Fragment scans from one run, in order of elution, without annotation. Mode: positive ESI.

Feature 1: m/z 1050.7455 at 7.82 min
BEGIN PEAKS
529.399,58;
522.355,56;
511.389,11;
504.345,10;
258.110,3;
184.073,100;
104.107,61
END PEAKS

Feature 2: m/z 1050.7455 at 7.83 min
BEGIN PEAKS
632.471,32;
625.397,34;
543.369,8;
536.325,7;
529.370,100;
528.583,4;
522.301,97;
511.360,17;
504.298,16
END PEAKS

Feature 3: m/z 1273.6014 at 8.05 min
BEGIN PEAKS
637.306,24;
581.242,100;
526.167,5;
525.181,24;
469.106,7;
393.088,8;
337.022,4
END PEAKS

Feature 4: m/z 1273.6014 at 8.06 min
BEGIN PEAKS
637.324,100;
581.236,41;
525.198,15
END PEAKS

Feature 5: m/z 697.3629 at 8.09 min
BEGIN PEAKS
688.496,5;
659.308,15;
638.244,48;
637.248,100
END PEAKS

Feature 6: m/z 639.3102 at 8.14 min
BEGIN PEAKS
639.311,15;
583.249,100;
582.246,21;
527.186,30;
526.183,13;
395.092,6;
394.090,7;
393.086,5;
338.027,3
END PEAKS

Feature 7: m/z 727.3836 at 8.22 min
BEGIN PEAKS
727.381,7;
669.333,100;
613.270,78;
557.206,17;
398.042,4;
369.183,27;
356.102,4;
281.219,5;
279.243,4;
251.812,5;
234.800,4;
184.152,4;
167.145,4;
125.910,4;
96.875,4
END PEAKS

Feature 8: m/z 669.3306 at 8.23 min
BEGIN PEAKS
669.333,45;
613.270,99;
557.207,55;
501.144,4;
383.199,3;
369.183,100;
313.120,30;
283.110,11;
245.094,7;
181.026,17
END PEAKS

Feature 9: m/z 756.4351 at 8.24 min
BEGIN PEAKS
669.332,100;
613.269,92;
557.206,28;
369.182,50;
313.120,10;
283.110,4;
181.026,3
END PEAKS

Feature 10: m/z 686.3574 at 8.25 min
BEGIN PEAKS
669.333,11;
619.474,7;
583.467,6;
468.143,17;
457.156,7;
422.820,6;
401.208,85;
386.210,100;
281.949,6;
245.094,18;
241.065,13;
230.095,27;
226.063,14;
215.954,6;
190.030,6;
184.074,26;
120.977,5;
120.115,5;
95.123,6
END PEAKS

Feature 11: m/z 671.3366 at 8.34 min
BEGIN PEAKS
671.335,54;
615.275,100;
614.272,43;
613.271,4;
559.213,47;
558.210,28;
557.207,6;
503.152,3;
371.189,48;
370.186,69;
369.183,42;
315.126,10;
314.123,17;
313.120,15;
285.115,3;
284.113,6;
283.110,7;
246.096,3;
245.093,6;
182.029,5;
181.026,17
END PEAKS

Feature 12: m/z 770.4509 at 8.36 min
BEGIN PEAKS
753.368,5;
752.339,17;
726.525,6;
725.720,4;
712.450,16;
711.362,17;
710.523,17;
694.577,5;
689.342,9;
686.501,4;
685.633,11;
672.287,6;
669.464,100;
667.202,26;
659.359,3;
655.574,4;
610.486,7;
548.359,3;
532.318,6;
489.813,3;
488.591,5;
357.161,3
END PEAKS

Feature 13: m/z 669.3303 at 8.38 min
BEGIN PEAKS
669.332,47;
613.269,96;
557.206,53;
501.144,4;
383.198,3;
369.182,100;
313.120,29;
283.109,12;
245.094,8;
181.026,17
END PEAKS

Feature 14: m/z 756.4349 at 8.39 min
BEGIN PEAKS
669.332,95;
613.269,100;
557.206,28;
369.182,52;
313.121,9;
181.025,3
END PEAKS

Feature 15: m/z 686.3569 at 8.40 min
BEGIN PEAKS
669.345,100;
668.418,9;
629.355,4;
628.237,4;
627.395,11;
626.294,4;
604.238,4;
431.205,6
END PEAKS

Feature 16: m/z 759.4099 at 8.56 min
BEGIN PEAKS
701.357,51;
677.406,5;
401.208,100;
371.197,5;
245.093,9;
241.061,6;
184.073,22
END PEAKS

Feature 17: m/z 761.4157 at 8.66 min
BEGIN PEAKS
703.363,26;
679.420,99;
677.297,7;
676.231,5;
663.445,6;
641.477,13;
641.404,9;
639.083,6;
519.153,5;
494.446,5;
403.215,76;
402.212,100;
401.207,62;
361.233,8;
360.304,5;
246.097,17;
245.094,19;
242.065,8;
241.063,16;
219.763,5;
185.078,10;
184.073,90;
165.036,4;
164.920,51;
123.894,5
END PEAKS

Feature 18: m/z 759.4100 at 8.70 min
BEGIN PEAKS
701.358,13;
677.407,4;
401.208,100;
371.201,4;
345.144,3;
245.093,14;
241.063,12;
189.032,5;
184.073,20
END PEAKS

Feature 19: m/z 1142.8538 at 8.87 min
BEGIN PEAKS
1125.927,27;
1125.245,8;
1081.699,4;
1060.777,5;
1057.725,4;
862.616,4;
546.466,100;
545.837,13;
487.230,17
END PEAKS

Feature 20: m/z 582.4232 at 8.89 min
BEGIN PEAKS
577.089,4;
574.213,6;
573.204,13;
565.488,13;
564.451,56;
562.518,5;
546.476,20;
538.758,5;
528.482,3;
527.231,9;
526.255,100;
525.262,11;
524.442,43;
523.411,5;
501.123,5;
498.456,14;
495.415,5;
477.357,6;
459.409,3;
444.346,7;
442.107,3;
424.382,4;
422.456,3;
414.274,15;
413.311,4;
410.440,5;
406.043,4;
404.334,3;
378.331,5;
360.187,3;
283.295,5
END PEAKS

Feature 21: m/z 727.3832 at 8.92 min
BEGIN PEAKS
709.238,12;
691.504,8;
690.379,14;
686.770,18;
669.274,100;
667.567,20;
638.670,11;
629.508,13;
613.368,22;
607.658,9;
574.565,18;
551.684,8;
549.735,6;
525.285,4;
449.315,9;
446.481,4;
372.442,5;
263.137,8;
165.003,5
END PEAKS

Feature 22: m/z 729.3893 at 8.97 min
BEGIN PEAKS
712.803,5;
711.518,17;
699.391,3;
693.487,9;
671.352,54;
670.426,100;
669.418,32;
666.383,3;
647.559,9;
646.620,4;
644.457,24;
637.366,3;
636.607,3;
631.470,5;
626.199,9;
617.060,6;
614.438,11;
609.608,7;
585.545,4;
565.227,5;
557.352,4;
419.270,4;
389.439,5;
368.927,3;
311.254,5;
267.171,4;
184.111,5
END PEAKS

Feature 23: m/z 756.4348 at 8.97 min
BEGIN PEAKS
669.332,65;
613.269,100;
557.206,46;
369.182,54;
313.120,18;
283.109,6;
245.093,3;
181.026,6
END PEAKS

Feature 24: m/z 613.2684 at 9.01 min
BEGIN PEAKS
613.268,39;
557.206,81;
501.144,8;
369.182,30;
361.234,5;
333.201,3;
313.120,100;
283.109,12;
245.094,8;
227.047,5;
189.031,4;
181.026,8
END PEAKS

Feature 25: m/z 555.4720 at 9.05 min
BEGIN PEAKS
547.422,11;
546.781,8;
538.438,36;
537.413,100;
527.503,4;
520.283,5;
519.258,15;
512.220,5;
497.379,22;
496.190,5;
495.274,21;
494.278,4;
481.383,4;
473.373,13;
469.158,5;
459.231,4;
458.316,5;
453.239,13;
443.366,6;
435.406,3;
377.223,6;
311.371,9;
264.259,6
END PEAKS

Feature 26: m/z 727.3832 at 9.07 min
BEGIN PEAKS
709.516,80;
699.346,9;
695.604,8;
691.524,13;
687.819,7;
686.448,11;
683.287,20;
669.552,100;
668.848,49;
667.456,33;
666.604,12;
665.442,9;
664.526,13;
654.847,20;
653.093,13;
651.500,12;
649.584,8;
645.376,93;
642.397,55;
640.321,10;
638.226,9;
629.645,11;
625.474,17;
624.105,10;
622.651,7;
613.391,10;
607.535,11;
599.447,10;
592.474,15;
584.440,8;
526.010,11;
480.427,8;
449.321,9;
424.368,8;
423.071,10;
201.048,12
END PEAKS

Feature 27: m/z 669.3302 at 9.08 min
BEGIN PEAKS
669.330,41;
613.269,90;
557.206,54;
501.143,4;
383.198,4;
369.182,100;
313.120,31;
283.109,11;
245.094,7;
181.026,19
END PEAKS

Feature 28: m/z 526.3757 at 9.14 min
BEGIN PEAKS
508.338,100;
507.371,68;
506.399,4;
186.023,6;
185.031,12;
184.033,32
END PEAKS

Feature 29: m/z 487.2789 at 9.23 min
BEGIN PEAKS
469.409,16;
443.268,35;
431.344,3;
363.304,15;
341.319,100;
146.953,72
END PEAKS

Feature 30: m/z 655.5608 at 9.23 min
BEGIN PEAKS
524.371,100;
506.362,14;
331.185,3;
260.945,3;
184.073,77;
131.154,4;
127.879,4;
114.954,3;
104.107,53;
103.984,4
END PEAKS

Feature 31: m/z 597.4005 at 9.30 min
BEGIN PEAKS
580.301,13;
579.435,12;
524.095,6;
219.089,100
END PEAKS

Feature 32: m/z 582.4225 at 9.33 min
BEGIN PEAKS
565.512,24;
564.598,10;
527.253,4;
526.271,34;
525.413,5;
524.414,100;
523.531,3;
441.715,6;
354.331,5;
353.312,4
END PEAKS

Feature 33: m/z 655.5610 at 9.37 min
BEGIN PEAKS
653.564,11;
638.417,61;
637.544,65;
627.477,9;
623.591,14;
614.571,7;
613.179,8;
611.504,7;
609.466,8;
599.317,62;
598.420,24;
597.505,54;
596.444,9;
595.486,35;
579.396,19;
573.411,80;
571.209,28;
570.219,37;
563.567,12;
552.202,16;
543.449,7;
527.363,20;
524.326,10;
523.154,8;
515.357,12;
513.441,8;
511.414,8;
484.258,9;
444.392,52;
423.299,6;
394.397,7;
375.224,100;
374.193,13;
373.205,32;
355.316,14;
291.282,8
END PEAKS

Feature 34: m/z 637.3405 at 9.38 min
BEGIN PEAKS
637.342,99;
581.283,100;
581.199,7;
525.222,23;
525.161,5;
393.085,4;
353.187,99;
297.125,12;
241.062,7;
165.031,15
END PEAKS

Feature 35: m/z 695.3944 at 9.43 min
BEGIN PEAKS
695.393,26;
637.441,6;
637.340,100;
613.390,5;
581.279,25;
572.031,3;
568.148,3;
567.565,3;
526.292,4;
525.218,6;
484.254,4;
473.565,3;
420.926,3;
413.289,5;
365.753,3;
353.187,20;
184.073,7;
128.954,15
END PEAKS

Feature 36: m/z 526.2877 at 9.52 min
BEGIN PEAKS
526.288,73;
483.247,4;
482.377,7;
465.235,100;
185.077,3;
184.073,11;
167.980,24;
104.107,5
END PEAKS

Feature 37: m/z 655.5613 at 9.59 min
BEGIN PEAKS
638.304,89;
637.410,46;
581.000,13;
375.182,100;
373.160,23;
367.248,12;
323.110,11;
174.021,14;
164.920,37;
151.022,10;
108.967,13
END PEAKS

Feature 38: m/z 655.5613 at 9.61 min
BEGIN PEAKS
638.383,100;
637.530,10;
599.244,6;
597.406,16;
595.397,6;
579.517,3;
573.341,9;
571.334,5;
570.515,5;
539.468,3;
465.452,3;
375.264,20;
373.395,6
END PEAKS

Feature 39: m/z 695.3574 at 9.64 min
BEGIN PEAKS
678.614,15;
677.599,37;
675.770,7;
659.620,11;
651.577,6;
642.839,4;
639.435,12;
637.534,100;
636.266,7;
635.448,29;
634.221,8;
619.544,9;
613.549,55;
612.845,15;
610.350,14;
605.588,6;
601.540,4;
597.518,6;
591.678,4;
577.478,6;
575.434,6;
570.611,6;
537.337,6;
532.409,4;
471.290,4;
441.660,7;
415.297,6;
414.387,5;
413.388,8;
365.176,4;
326.360,5;
317.219,8;
309.302,11;
308.203,8;
267.013,6;
170.147,4
END PEAKS

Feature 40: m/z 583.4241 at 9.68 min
BEGIN PEAKS
566.380,20;
565.334,100;
564.679,39;
547.311,48;
546.337,8;
539.442,12;
537.517,10;
527.208,54;
526.259,24;
525.313,61;
524.363,13;
523.209,41;
509.054,7;
507.265,23;
487.285,11;
485.312,12;
483.337,9;
468.418,8;
467.419,11;
449.241,10;
445.271,8;
393.399,13;
350.347,7;
343.343,16;
326.098,7;
311.144,7;
309.195,7;
303.059,7;
302.267,11;
295.095,11;
287.243,7;
235.221,8;
219.062,16;
215.074,52;
203.255,6;
171.100,12
END PEAKS

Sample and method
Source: Homo sapiens
MS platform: LTQ Velos ETD
Method: LC-MS/MS lipidomics positive mode
Material: blood plasma
Clinical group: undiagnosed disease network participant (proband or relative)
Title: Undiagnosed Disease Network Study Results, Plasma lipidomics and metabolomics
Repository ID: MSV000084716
